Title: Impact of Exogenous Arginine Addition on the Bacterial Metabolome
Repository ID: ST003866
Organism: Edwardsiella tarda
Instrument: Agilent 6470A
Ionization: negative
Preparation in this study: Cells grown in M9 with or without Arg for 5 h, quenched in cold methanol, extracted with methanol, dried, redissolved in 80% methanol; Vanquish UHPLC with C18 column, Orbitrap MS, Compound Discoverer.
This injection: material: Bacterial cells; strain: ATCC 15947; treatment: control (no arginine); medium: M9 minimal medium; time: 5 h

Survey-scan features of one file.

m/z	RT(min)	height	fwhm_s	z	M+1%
520.9103	8.91	1.8e6	18	-	-
561.3292	8.92	3.8e6	4	1	27
425.2306	8.92	2.0e6	6	-	-
578.2741	8.92	4.4e6	7	-	-
506.2480	8.92	3.0e6	4	-	-
449.2295	8.92	2.0e6	6	-	-
591.2760	8.92	1.9e6	6	-	-
577.2849	8.92	1.4e6	2	-	-
198.9306	8.92	1.1e6	12	-	-
617.2313	8.92	8.9e5	3	-	-
109.5654	8.92	7.8e5	4	-	-
610.2985	8.93	4.6e6	5	1	40
609.3174	8.93	1.6e6	5	-	-
577.2929	8.93	1.3e6	2	-	-
241.2166	8.93	1.2e6	4	-	-
227.2141	8.93	7.7e5	4	-	-
529.3036	8.94	5.8e6	9	-	-
120.3142	8.94	5.5e6	5	-	-
623.2949	8.94	4.6e6	15	-	-
469.2564	8.94	4.1e6	4	1	24
622.2986	8.94	3.7e6	7	-	-
505.2798	8.94	3.0e6	17	2	54
566.3075	8.94	2.7e6	4	-	-
834.4901	8.94	2.5e6	4	1	50
551.3109	8.94	2.0e6	7	-	-
899.4676	8.94	1.4e6	3	-	-
120.5649	8.94	1.4e6	4	-	-
589.3270	8.94	1.4e6	5	-	-
640.3102	8.94	1.3e6	6	-	-
512.2888	8.94	1.2e6	10	-	-
572.2979	8.94	1.1e6	4	-	-
576.2944	8.94	1.0e6	6	-	-
108.7677	8.94	9.5e5	4	-	-
609.2877	8.94	9.2e5	7	-	-
591.3041	8.94	7.2e5	3	-	-
877.4857	8.95	6.2e6	4	1	45
451.2461	8.95	3.1e6	5	-	-
573.3299	8.95	2.8e6	6	-	-
439.2464	8.95	2.3e6	5	-	-
398.5911	8.95	1.7e6	5	-	-
227.2655	8.95	1.5e6	9	-	-
393.8764	8.95	1.4e6	5	-	-
120.5675	8.95	7.0e5	4	-	-
144.9221	8.96	3.4e6	14	-	-
509.2516	8.96	2.2e6	6	-	-
117.9177	8.96	1.8e6	30	-	-
120.3170	8.96	1.7e6	5	-	-
608.3198	8.96	1.3e6	8	-	-
121.0281	8.96	1.2e6	12	-	-
560.2610	8.97	2.5e6	6	-	-
617.3576	8.97	1.4e6	6	-	-
227.1355	8.97	1.4e6	3	-	-
601.3255	8.97	8.9e5	5	-	-
393.0633	8.97	8.7e5	4	-	-
566.3291	8.98	4.1e6	3	-	-
973.5546	8.98	2.2e6	4	-	-
525.2818	8.98	1.6e6	4	-	-
613.2894	8.98	1.6e6	13	-	-
588.3307	8.98	1.1e6	2	-	-
479.2412	8.98	9.3e5	4	-	-
839.4466	8.98	4.0e6	3	1	46
882.4887	8.98	3.4e6	3	-	-
494.2895	8.98	2.1e6	4	-	-
101.9802	8.98	1.8e6	3	-	-
775.3552	8.98	1.5e6	4	-	-
436.2548	8.98	1.2e6	18	-	-
110.9838	8.98	1.2e6	5	-	-
136.9995	8.98	7.6e5	5	-	-
865.4633	8.99	3.0e6	3	1	45
614.3304	8.99	2.9e6	5	1	36
557.2098	8.99	2.6e6	3	-	-
903.5029	8.99	1.7e6	3	-	-
999.5710	8.99	1.6e6	3	-	-
534.2841	8.99	1.3e6	6	-	-
106.9175	8.99	9.3e5	5	-	-
144.5823	8.99	7.1e5	5	-	-
1325.7925	9.00	1.9e6	4	-	-
341.2325	9.00	1.7e6	4	-	-
422.1869	9.00	1.2e6	3	-	-
252.0174	9.00	8.9e5	3	-	-
908.5044	9.01	4.4e6	3	1	49
563.2804	9.01	2.0e6	11	-	-
327.1896	9.01	9.9e5	5	-	-
476.2767	9.02	5.7e6	6	-	-
829.4643	9.02	5.5e6	10	1	50
873.5101	9.02	4.9e6	6	-	-
951.5465	9.02	4.8e6	3	-	-
530.3070	9.02	2.4e6	3	-	-
544.2668	9.02	1.8e6	11	-	-
221.6307	9.02	1.7e6	6	-	-
519.1661	9.02	1.7e6	7	-	-
507.2714	9.02	1.5e6	13	-	-
424.2183	9.02	1.1e6	12	-	-
605.3210	9.03	4.4e6	5	1	28
422.0740	9.03	4.4e6	5	3	102
668.2404	9.03	1.5e6	3	-	-
105.8101	9.03	1.3e6	14	-	-
110.6105	9.03	1.2e6	6	-	-
110.4941	9.04	4.3e6	7	-	-
224.8523	9.04	2.5e6	9	-	-
